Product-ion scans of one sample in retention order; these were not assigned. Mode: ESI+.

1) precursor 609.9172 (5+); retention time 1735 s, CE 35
strong (>30%): 678.2906
medium (5-30%): 338.3313 600.7513 673.9274 706.5123 707.3023 728.3810 852.4080 858.2891 1932.0187 1959.7620 1987.9646 1991.8600 1995.8416 1996.7260
weak (<5%): 497.7961 595.8483 597.5501 598.8173 679.5010 702.1703 746.2701 794.7888 853.1223 872.2722 1937.1072

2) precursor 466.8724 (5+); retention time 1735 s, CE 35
strong (>30%): 523.2068
medium (5-30%): 494.8443 551.0001 555.4789 635.7337 1935.6537 1967.9733
weak (<5%): 243.0085 450.3929 518.7144 1971.1837 1973.8250 1989.3585

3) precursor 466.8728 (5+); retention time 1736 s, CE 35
strong (>30%): 523.1462
medium (5-30%): 450.3037 494.7999 551.0140 555.5012
weak (<5%): 243.0836 518.6920 635.6428 659.7884 1995.4269

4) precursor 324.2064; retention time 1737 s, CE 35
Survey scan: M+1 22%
strong (>30%): 268.2330

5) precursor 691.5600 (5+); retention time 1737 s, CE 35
strong (>30%): 663.3981 875.2233 1975.7567 1986.9506
medium (5-30%): 635.5308 653.2020 656.6150 664.4097 678.1325 680.5967 718.4924 725.0860 733.9371 734.6490 821.5607 845.3593 912.6013 1879.5731 1901.6793 1931.4114 1948.5485 1957.3453 1964.6838 1966.3733 1969.2164 1981.7396 1990.6720 1992.3777

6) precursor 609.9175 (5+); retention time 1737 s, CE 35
strong (>30%): 678.3369 1988.8209
medium (5-30%): 225.1746 338.2571 581.7001 592.6977 673.4617 674.2669 702.1345 706.3189 706.9551 719.0446 723.7488 728.3451 794.8975 852.2536 1854.6315 1875.9540 1902.7294 1915.9915 1940.5393 1948.8894 1963.4226 1976.9260 1983.2662 1994.0833
weak (<5%): 746.0308 1909.9261

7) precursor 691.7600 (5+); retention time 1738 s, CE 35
strong (>30%): 663.3141 734.2236 1975.6068
medium (5-30%): 649.7298 653.2078 656.6807 664.1700 718.6211 719.5913 725.1876 845.4985 869.1638 875.2949 876.1941 889.8985 912.8234 1869.2195 1900.3815 1910.9125 1921.3453 1934.2244 1936.3011 1981.5548 1987.9617 1990.6554 1991.8964 1992.9698 1994.1661

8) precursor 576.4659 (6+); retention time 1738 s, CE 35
strong (>30%): 656.9055
medium (5-30%): 359.9129 628.5150 652.0879 652.7209 663.3053 682.1198 685.0111 718.4399 719.5351 1865.6664 1918.5167 1942.2775 1950.4637 1976.4260 1992.6042 1997.9142
weak (<5%): 547.9645 656.3025 658.6893 732.1813 734.0981 805.0444 875.0867 1884.1571 1895.3409 1980.3888 1982.1583

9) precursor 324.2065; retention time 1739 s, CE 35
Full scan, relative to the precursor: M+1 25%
strong (>30%): 268.1323

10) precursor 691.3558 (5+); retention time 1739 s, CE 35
strong (>30%): 663.2559 663.9836 734.1479 875.1633 1908.8881 1968.0895 1977.9677 1998.6249
medium (5-30%): 359.7951 631.2902 635.5834 649.7432 653.2578 656.7398 673.1600 680.8046 718.5136 725.0822 821.2309 845.4827 889.9551 912.7603 1893.1088 1955.5023 1966.4176 1975.8136 1989.1560 1997.3147

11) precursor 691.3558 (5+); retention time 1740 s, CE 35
strong (>30%): 663.4335 734.1561 875.4863
medium (5-30%): 631.4655 635.4409 653.2488 656.7595 664.3992 680.5540 718.5002 719.6039 724.9712 735.1703 845.4999 874.8276 912.9405 1913.6600 1920.8512 1964.3712 1974.7825 1990.1205 1996.9305 1997.5355
weak (<5%): 636.1751 652.2002 837.6177 890.0286 1966.6434

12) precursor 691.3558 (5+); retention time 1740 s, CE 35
strong (>30%): 663.4811 1993.6610
medium (5-30%): 656.5733 718.4902 734.2628 875.1749 875.9360 1898.0167 1948.1371 1983.2594 1984.1525 1998.7640
weak (<5%): 635.5090 653.1664 719.5108 735.2578 845.4984 1976.0126

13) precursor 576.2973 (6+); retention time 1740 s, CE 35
strong (>30%): 656.8426 1912.6628 1952.7633 1980.9032 1991.8640 1995.9830 1999.2394
medium (5-30%): 680.6196 685.1260 718.5452 875.2429 1883.2753 1884.4227 1885.9368 1899.6764 1920.1995 1924.5314 1932.9308 1945.4188 1963.5321 1966.1014 1969.0685 1980.1627 1983.2086 1990.9789 1992.5900 1994.9578 1999.8929

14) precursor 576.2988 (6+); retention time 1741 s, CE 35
strong (>30%): 652.1529 656.7125 1932.7439 1999.3488
medium (5-30%): 483.8543 565.5997 653.8869 657.5901 663.3672 681.9518 685.0099 718.5313 719.5391 734.1220 1903.3895 1915.9877 1917.6970 1922.2932 1924.4750 1939.3966 1953.7483 1958.6732 1966.8217 1974.4672 1983.2917 1988.1039 1990.1444 1995.2574

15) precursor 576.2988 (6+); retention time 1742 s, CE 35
strong (>30%): 656.6570 657.5092 1864.8284 1885.6744 1904.4016 1925.6288 1992.2756 1995.1820
medium (5-30%): 548.3154 562.6620 641.9968 652.2100 663.2097 680.4064 718.4778 719.6401 1842.1747 1844.5831 1869.9720 1898.6794 1922.9236 1955.0326 1966.5865 1972.9885 1974.6580 1981.0438 1981.9377 1990.9948

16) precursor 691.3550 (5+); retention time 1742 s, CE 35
strong (>30%): 663.2969 664.0438 734.2264 875.3183
medium (5-30%): 579.0528 631.6610 635.5788 653.4002 656.5910 657.2144 677.8535 678.9235 680.5071 718.4941 724.9518 735.1472 845.4771 876.0458 912.9328 1905.3737 1917.0692 1954.9857 1961.7439 1962.5543 1976.1125 1985.5267 1997.1447 1999.5436

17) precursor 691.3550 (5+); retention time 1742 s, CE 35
strong (>30%): 663.4999 1971.3925 1994.1267 1998.0911
medium (5-30%): 631.3109 635.9086 653.1003 656.6809 718.4637 725.2576 734.1006 821.5966 845.5225 875.2379 907.0734 1833.0397 1945.8881 1948.2307 1961.8842
weak (<5%): 651.3969 837.3453 912.6960 1514.3331 1851.6995 1907.1288 1969.4076 1986.1483 1994.9357

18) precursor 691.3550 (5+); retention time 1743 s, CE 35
strong (>30%): 663.5283 1955.7698 1998.3660
medium (5-30%): 653.2934 656.6200 657.4962 718.4892 734.1456 735.1898 821.6989 837.7527 875.2559 912.8943 1922.4606 1945.7781 1950.7585 1965.0730 1974.0710 1978.3601 1981.1931 1993.3151 1999.5133
weak (<5%): 635.5138 1880.4208 1911.7740 1963.6835 1971.5012 1973.2335

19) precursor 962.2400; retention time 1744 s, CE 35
strong (>30%): 745.3854 781.9444 889.9708 916.0364 940.3732 944.3169
medium (5-30%): 417.0570 744.3964 771.6560 788.6492 807.6399 822.5914 828.5518 849.1260 854.0054 904.8643 929.8719 949.5804
weak (<5%): 364.3879 917.4058

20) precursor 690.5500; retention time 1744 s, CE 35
strong (>30%): 493.2103 633.1829 653.7977 679.5981
medium (5-30%): 510.1392 528.2570 539.3337 561.1745 570.7747 573.9548 594.7170 595.9099 606.6791 608.0911 609.0012 619.0450 651.9073 655.8981 658.4973 660.1192 661.1070 662.7592 664.9509 671.9116 672.9991 675.7352 677.8151 688.5956

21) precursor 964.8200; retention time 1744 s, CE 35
strong (>30%): 899.9930 928.6942 947.6507
medium (5-30%): 551.2491 559.6907 898.5048 915.4734 917.8107 934.7730
weak (<5%): 432.4620

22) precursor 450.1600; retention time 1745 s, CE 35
strong (>30%): 271.0515 439.2893 440.7458 441.5168
medium (5-30%): 129.0411 227.1896 243.1609 299.8763 366.2187 373.2426 377.1433 413.8256 415.3946 418.6626 426.3981 427.0376 428.8279 430.2877 432.0779 443.4423
weak (<5%): 152.0146 268.2319 287.0226 321.1689 321.9445 352.2970 433.1344

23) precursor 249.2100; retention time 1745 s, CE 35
strong (>30%): 114.8881 172.9353
medium (5-30%): 174.9138 193.1781 231.2176
weak (<5%): 202.7688 206.1198

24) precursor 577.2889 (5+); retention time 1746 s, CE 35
strong (>30%): 1930.1678 1961.8147 1976.5101
medium (5-30%): 524.3156 564.7121 565.9167 567.4981 656.7734 658.0527 679.7643 684.1867 1852.0773 1874.8517 1880.5656 1884.1510 1903.6627 1950.6447 1960.5685 1965.8785 1971.0872 1973.7582 1979.7200 1983.3713 1989.3785 1991.0521 1991.8334
weak (<5%): 723.4684 1994.2693

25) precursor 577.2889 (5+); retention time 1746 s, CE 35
strong (>30%): 1971.3401
medium (5-30%): 652.2081 656.6618 679.8214 688.7017 718.4769 1839.8566 1870.5206 1883.8171 1895.0891 1903.8236 1912.8749 1914.9943 1940.7201 1957.9647 1964.0343 1981.9618 1984.1863 1984.7965 1998.9127
weak (<5%): 542.7771 567.7718 760.2530 765.9265 1809.8704 1942.3578 1982.7748 1992.5160

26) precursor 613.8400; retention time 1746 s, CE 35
strong (>30%): 579.4652 599.4483 601.8655 603.2873
medium (5-30%): 187.2226 400.2662 452.0648 470.2145 493.5612 506.4794 517.6252 526.0174 528.5336 564.3802 569.5880 572.9235 577.0004 578.5305 584.5020 586.3481 591.4500 595.3936 596.1753 600.4210 604.5922 605.4218 606.2925 609.4885

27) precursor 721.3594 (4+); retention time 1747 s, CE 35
strong (>30%): 1906.6478 1984.8562
medium (5-30%): 1967.4169 1972.1863 1985.8385 1988.8380 1992.9065
weak (<5%): 1788.0228 1976.2274 1993.9866

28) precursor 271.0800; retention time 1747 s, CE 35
strong (>30%): 253.0654
medium (5-30%): 127.0588 141.0352 164.9547 183.2039 193.1969 207.1293 211.1601 225.0184 230.0882 235.1016 240.9590 243.2453 246.9711 262.8120
weak (<5%): 156.9037 213.0674 254.1441

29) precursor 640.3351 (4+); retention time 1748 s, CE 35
strong (>30%): 586.6254 1918.6003 1971.4421 1972.9987
medium (5-30%): 579.0041 582.3541 587.3264 591.2321 595.5493 599.9982 603.2159 607.7386 627.1368 722.7905 737.7996 781.8814 787.9673 793.8684 797.6826 799.6587 803.9099 809.8317 1860.4309 1964.0563 1974.4230 1977.4442 1993.0925 1993.9122

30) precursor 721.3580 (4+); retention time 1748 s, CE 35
strong (>30%): 1963.3250 1989.2860 1995.2235
medium (5-30%): 681.1929 708.2217 1844.6863 1898.7756 1930.1443 1943.5597 1960.6146 1962.3298 1974.4850 1976.5162 1977.4952 1984.7509 1990.1512 1998.5110
weak (<5%): 660.1855 663.2960 667.5524 676.5527 703.8557 907.9600 1919.6573 1923.5509 1946.0813 1967.6586 1971.5428

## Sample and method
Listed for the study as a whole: food metagenome, blank sample
MS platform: LTQ-FT (Thermo Fisher Scientific)
Sample: food: Bread; organism: food metagenome
Data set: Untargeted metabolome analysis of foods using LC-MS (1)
